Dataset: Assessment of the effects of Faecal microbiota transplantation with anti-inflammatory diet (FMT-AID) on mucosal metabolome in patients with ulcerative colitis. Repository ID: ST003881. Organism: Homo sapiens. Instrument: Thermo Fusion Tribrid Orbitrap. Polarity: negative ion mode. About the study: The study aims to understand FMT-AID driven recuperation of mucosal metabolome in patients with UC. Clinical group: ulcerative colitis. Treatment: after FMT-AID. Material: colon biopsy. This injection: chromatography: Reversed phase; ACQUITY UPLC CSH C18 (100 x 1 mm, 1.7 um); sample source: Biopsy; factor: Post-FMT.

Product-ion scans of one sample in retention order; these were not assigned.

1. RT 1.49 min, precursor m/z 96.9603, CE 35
1. 78.9585	100
2. 96.9596	31
3. 79.9569	12

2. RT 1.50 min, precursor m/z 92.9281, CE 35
1. 92.9276	100
2. 59.1795	7
3. 78.4966	7
4. 72.2253	6
5. 73.3856	6
6. 76.1266	6
7. 75.8904	6
8. 74.9694	6

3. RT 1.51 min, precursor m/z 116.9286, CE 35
1. 99.9253	100
2. 116.9279	99
3. 80.9742	12

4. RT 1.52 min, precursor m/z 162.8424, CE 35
1. 80.9741	100
2. 78.9583	28

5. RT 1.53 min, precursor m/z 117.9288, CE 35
1. 100.9254	100
2. 117.9280	90

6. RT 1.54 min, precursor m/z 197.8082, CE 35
1. 162.8384	100
2. 197.8072	46
3. 160.8415	39

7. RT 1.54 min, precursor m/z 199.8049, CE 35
1. 162.8385	100
2. 164.8354	90
3. 199.8043	66

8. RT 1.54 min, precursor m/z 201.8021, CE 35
1. 164.8354	100
2. 201.8012	47
3. 166.8324	31

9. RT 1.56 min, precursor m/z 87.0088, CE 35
1. 87.0082	100
2. 75.9436	19

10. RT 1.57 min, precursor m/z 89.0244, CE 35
1. 89.0239	100
2. 87.0081	1

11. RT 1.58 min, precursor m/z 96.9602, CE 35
1. 78.9585	100
2. 96.9596	64
3. 79.9569	22

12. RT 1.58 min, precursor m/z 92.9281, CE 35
1. 92.9275	100
2. 87.8515	6
3. 83.3156	5
4. 53.2071	5

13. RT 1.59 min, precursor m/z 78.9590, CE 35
1. 78.9586	100
2. 61.4775	3

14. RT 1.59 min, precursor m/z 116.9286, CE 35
1. 99.9253	100
2. 116.9279	97
3. 80.9742	10

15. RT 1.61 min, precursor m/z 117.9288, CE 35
1. 100.9254	100
2. 117.9281	92

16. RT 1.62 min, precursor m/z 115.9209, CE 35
1. 99.9252	100
2. 115.9201	92
3. 98.0242	10
4. 55.0314	7
5. 78.9336	7
6. 57.0795	7
7. 59.9618	7
8. 82.0371	7

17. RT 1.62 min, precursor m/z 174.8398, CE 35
1. 116.9279	100
2. 174.8387	36
3. 88.0399	25
4. 99.9252	11
5. 130.8771	6
6. 129.8695	5

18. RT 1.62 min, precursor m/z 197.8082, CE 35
1. 162.8384	100
2. 197.8072	46
3. 160.8415	38

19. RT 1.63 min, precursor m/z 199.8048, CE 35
1. 162.8385	100
2. 164.8353	89
3. 199.8043	67

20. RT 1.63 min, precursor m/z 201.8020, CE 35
1. 164.8354	100
2. 201.8012	46
3. 166.8324	31

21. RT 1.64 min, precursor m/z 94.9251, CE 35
1. 94.9246	100
2. 79.9568	8
3. 62.9635	6

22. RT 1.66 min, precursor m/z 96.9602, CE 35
1. 96.9596	100
2. 78.9585	98
3. 79.9569	35

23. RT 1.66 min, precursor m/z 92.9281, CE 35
1. 92.9275	100
2. 54.8222	6
3. 77.8552	5
4. 85.7285	5
5. 54.6511	4
6. 56.9853	4

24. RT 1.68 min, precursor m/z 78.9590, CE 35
1. 78.9585	100
2. 64.8686	6
3. 64.0039	5

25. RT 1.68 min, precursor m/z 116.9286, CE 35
1. 99.9252	100
2. 116.9279	96
3. 80.9742	4

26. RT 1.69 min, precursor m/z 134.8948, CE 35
1. 134.8940	100
2. 92.0249	60
3. 99.9252	25
4. 96.9690	14
5. 78.9585	12
6. 65.0141	3

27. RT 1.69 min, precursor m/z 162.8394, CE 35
1. 162.8377	100
2. 94.9243	4
3. 127.8729	3
4. 74.5996	3
5. 148.2873	2
6. 119.5417	2
7. 116.5591	2
8. 132.7506	2
9. 63.1488	2
10. 52.6462	2
11. 54.2493	2
12. 51.7169	2

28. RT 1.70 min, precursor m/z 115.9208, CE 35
1. 99.9252	100
2. 115.9201	82
3. 98.0241	8
4. 84.0457	5

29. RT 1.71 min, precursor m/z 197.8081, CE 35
1. 162.8384	100
2. 197.8072	46
3. 160.8415	37

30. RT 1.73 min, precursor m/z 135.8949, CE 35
1. 135.8940	100
2. 92.0249	39
3. 100.9254	25
4. 93.0281	11
5. 99.9251	10
6. 93.0217	5
7. 50.9309	4

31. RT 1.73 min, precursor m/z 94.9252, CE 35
1. 94.9245	100
2. 71.0088	7
3. 51.0213	7

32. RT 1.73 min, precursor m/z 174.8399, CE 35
1. 116.9279	100
2. 174.8388	28
3. 88.0399	17
4. 99.9252	13
5. 129.8697	7
6. 130.8777	6

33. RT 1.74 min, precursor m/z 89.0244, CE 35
1. 89.0239	100
2. 87.0081	1

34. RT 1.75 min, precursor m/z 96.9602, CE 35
1. 96.9596	100
2. 78.9585	81
3. 79.9568	36

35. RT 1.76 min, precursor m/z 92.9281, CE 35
1. 92.9275	100
2. 90.7016	7
3. 62.9558	7
4. 89.4630	7
5. 54.5489	6
6. 73.5912	6
7. 84.5192	6

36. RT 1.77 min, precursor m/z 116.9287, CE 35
1. 99.9252	100
2. 116.9279	96

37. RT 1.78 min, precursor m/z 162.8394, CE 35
1. 162.8378	100
2. 94.9244	4
3. 68.0363	2

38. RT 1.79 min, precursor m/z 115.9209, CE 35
1. 99.9252	100
2. 115.9202	92
3. 98.0241	12
4. 64.0449	8

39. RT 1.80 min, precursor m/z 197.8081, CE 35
1. 162.8383	100
2. 197.8072	47
3. 160.8414	36

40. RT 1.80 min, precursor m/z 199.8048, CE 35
1. 162.8384	100
2. 164.8353	91
3. 199.8042	66

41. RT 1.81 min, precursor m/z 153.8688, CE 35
1. 153.8677	100
2. 82.0292	24
3. 77.9992	9
4. 50.0510	9
5. 78.0044	8
6. 56.9203	8

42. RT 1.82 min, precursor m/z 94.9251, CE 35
1. 94.9246	100
2. 79.9568	20
3. 71.0720	17
4. 53.9968	16

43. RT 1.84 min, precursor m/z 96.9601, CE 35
1. 96.9596	100
2. 78.9585	75
3. 79.9568	37

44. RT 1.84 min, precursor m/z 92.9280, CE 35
1. 92.9274	100
2. 54.9252	13
3. 51.9700	12

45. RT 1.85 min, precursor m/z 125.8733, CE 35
1. 72.8425	100
2. 55.8656	98
3. 72.9452	97
4. 74.6502	94
5. 60.6298	93

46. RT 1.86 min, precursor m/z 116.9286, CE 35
1. 99.9253	100
2. 116.9279	97

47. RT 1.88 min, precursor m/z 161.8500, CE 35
1. 115.9200	100
2. 117.9282	21
3. 117.9122	18
4. 125.8723	12
5. 159.1235	9
6. 108.8477	9
7. 135.9707	8

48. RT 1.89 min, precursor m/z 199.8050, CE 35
1. 162.8384	100
2. 164.8353	91
3. 199.8041	64
4. 80.9742	5

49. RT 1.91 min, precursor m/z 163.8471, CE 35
1. 119.9069	100
2. 128.0347	86

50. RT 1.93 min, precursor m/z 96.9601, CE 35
1. 96.9595	100
2. 78.9585	69
3. 79.9568	36

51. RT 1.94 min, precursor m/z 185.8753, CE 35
1. 128.0347	100
2. 141.8675	7
3. 117.9277	7
4. 185.8739	4

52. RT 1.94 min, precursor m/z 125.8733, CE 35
1. 81.4880	100
2. 68.0156	87
3. 53.2547	75
4. 56.7329	74
5. 78.6920	72
6. 53.9293	70
7. 66.5844	70

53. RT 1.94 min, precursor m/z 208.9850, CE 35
1. 151.0254	100
2. 108.0198	21

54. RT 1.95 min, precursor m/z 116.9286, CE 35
1. 99.9252	100
2. 116.9279	91

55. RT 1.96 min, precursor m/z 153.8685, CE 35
1. 153.8678	100
2. 82.0293	19
3. 90.9130	5
4. 138.8271	4
5. 75.1067	4

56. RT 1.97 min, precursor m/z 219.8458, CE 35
1. 152.0286	100
2. 129.8666	79
3. 151.0253	73
4. 219.8445	39
5. 108.0197	27
6. 109.0232	27
7. 101.9403	26
8. 152.0223	21
9. 145.9300	13
10. 158.9085	10
11. 53.9287	9

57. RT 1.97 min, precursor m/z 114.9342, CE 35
1. 114.9335	100
2. 97.9308	90
3. 85.9950	5
4. 59.9351	5

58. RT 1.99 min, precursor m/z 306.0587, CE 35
1. 61.9879	100

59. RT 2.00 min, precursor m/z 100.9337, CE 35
1. 59.9278	100
2. 57.0336	98
3. 97.0361	94

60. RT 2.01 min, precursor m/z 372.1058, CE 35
1. 128.0347	100

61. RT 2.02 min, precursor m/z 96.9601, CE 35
1. 96.9596	100
2. 78.9585	61
3. 79.9568	36

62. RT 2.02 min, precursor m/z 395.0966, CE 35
1. 151.0254	100
2. 108.0198	7

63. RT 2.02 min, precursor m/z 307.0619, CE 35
1. 61.9879	100
2. 62.9849	5

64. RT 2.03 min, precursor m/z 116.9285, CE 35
1. 116.9279	100
2. 99.9252	98

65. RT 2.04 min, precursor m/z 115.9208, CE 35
1. 115.9201	100
2. 99.9252	100
3. 98.0240	4

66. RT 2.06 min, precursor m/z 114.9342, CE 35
1. 97.9308	100
2. 114.9334	98
3. 71.0132	16

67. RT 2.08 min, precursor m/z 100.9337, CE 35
1. 51.1870	100
2. 85.3510	100
3. 60.4031	90
4. 92.3914	89

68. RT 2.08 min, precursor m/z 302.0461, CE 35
1. 151.0254	100
2. 96.9594	10
3. 96.9689	9
4. 108.0196	7

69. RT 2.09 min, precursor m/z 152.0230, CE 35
1. 109.0231	100
2. 152.0222	49
3. 108.0197	31
4. 109.0169	23
5. 127.0335	11

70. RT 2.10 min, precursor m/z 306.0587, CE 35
1. 61.9879	100

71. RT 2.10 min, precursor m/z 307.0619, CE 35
1. 61.9879	100
2. 62.9849	5

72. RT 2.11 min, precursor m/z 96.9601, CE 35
1. 96.9596	100
2. 78.9585	59
3. 79.9568	34

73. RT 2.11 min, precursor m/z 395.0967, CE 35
1. 151.0254	100
2. 108.0198	8

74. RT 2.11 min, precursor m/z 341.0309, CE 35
1. 96.9597	100
2. 96.9688	60
3. 78.9585	20

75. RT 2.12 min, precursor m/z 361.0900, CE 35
1. 116.9277	100
2. 117.0185	12

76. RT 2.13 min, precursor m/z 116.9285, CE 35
1. 116.9279	100
2. 99.9252	98
3. 73.0290	5

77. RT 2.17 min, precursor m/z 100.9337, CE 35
1. 62.5079	100
2. 55.5373	100
3. 78.8564	94

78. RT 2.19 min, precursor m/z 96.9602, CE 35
1. 96.9596	100
2. 78.9585	56
3. 79.9568	35

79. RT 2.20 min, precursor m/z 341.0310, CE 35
1. 96.9597	100
2. 96.9689	56
3. 78.9585	18

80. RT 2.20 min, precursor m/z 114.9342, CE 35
1. 97.9308	100
2. 114.9334	89
3. 71.0132	23
4. 108.7644	6
5. 69.5370	5
6. 82.7543	5
7. 85.1827	5
8. 68.3243	5
9. 57.8370	5

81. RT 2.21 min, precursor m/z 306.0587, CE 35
1. 61.9878	100
2. 98.0003	92
3. 180.0655	71
4. 83.9543	51
5. 135.9097	50
6. 227.2545	49
7. 107.8747	47
8. 126.8718	47
9. 72.0700	44
10. 125.0272	38

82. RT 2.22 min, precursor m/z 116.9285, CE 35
1. 116.9278	100
2. 99.9253	97

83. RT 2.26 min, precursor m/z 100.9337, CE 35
1. 100.9329	100
2. 83.1139	94
3. 83.5272	94
4. 64.3011	87
5. 90.2761	81

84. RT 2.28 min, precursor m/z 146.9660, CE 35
1. 61.9879	100
2. 102.9313	10
3. 146.9652	5

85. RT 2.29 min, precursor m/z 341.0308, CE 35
1. 96.9596	100
2. 96.9691	48
3. 78.9585	17

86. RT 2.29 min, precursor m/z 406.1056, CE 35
1. 231.0190	100
2. 185.0136	48
3. 203.0241	12
4. 187.0293	11
5. 145.9301	7
6. 101.9404	6
7. 89.9405	5

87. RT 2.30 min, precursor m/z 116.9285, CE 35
1. 116.9279	100
2. 99.9252	93

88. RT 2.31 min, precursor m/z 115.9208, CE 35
1. 99.9252	100
2. 115.9201	94

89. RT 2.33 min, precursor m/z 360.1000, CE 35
1. 185.0136	100
2. 231.0188	67
3. 203.0239	36
4. 187.0289	20
5. 115.0031	11
6. 270.0653	10
7. 182.9983	10
8. 87.9247	9
9. 184.9773	7
10. 89.9404	7
11. 263.8686	6
12. 78.0972	4
13. 191.2191	4

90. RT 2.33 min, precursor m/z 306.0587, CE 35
1. 98.0001	100
2. 130.9434	71
3. 264.0298	49
4. 83.8934	46
5. 61.9701	41

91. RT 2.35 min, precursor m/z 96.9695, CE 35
1. 78.9585	100
2. 79.9568	71
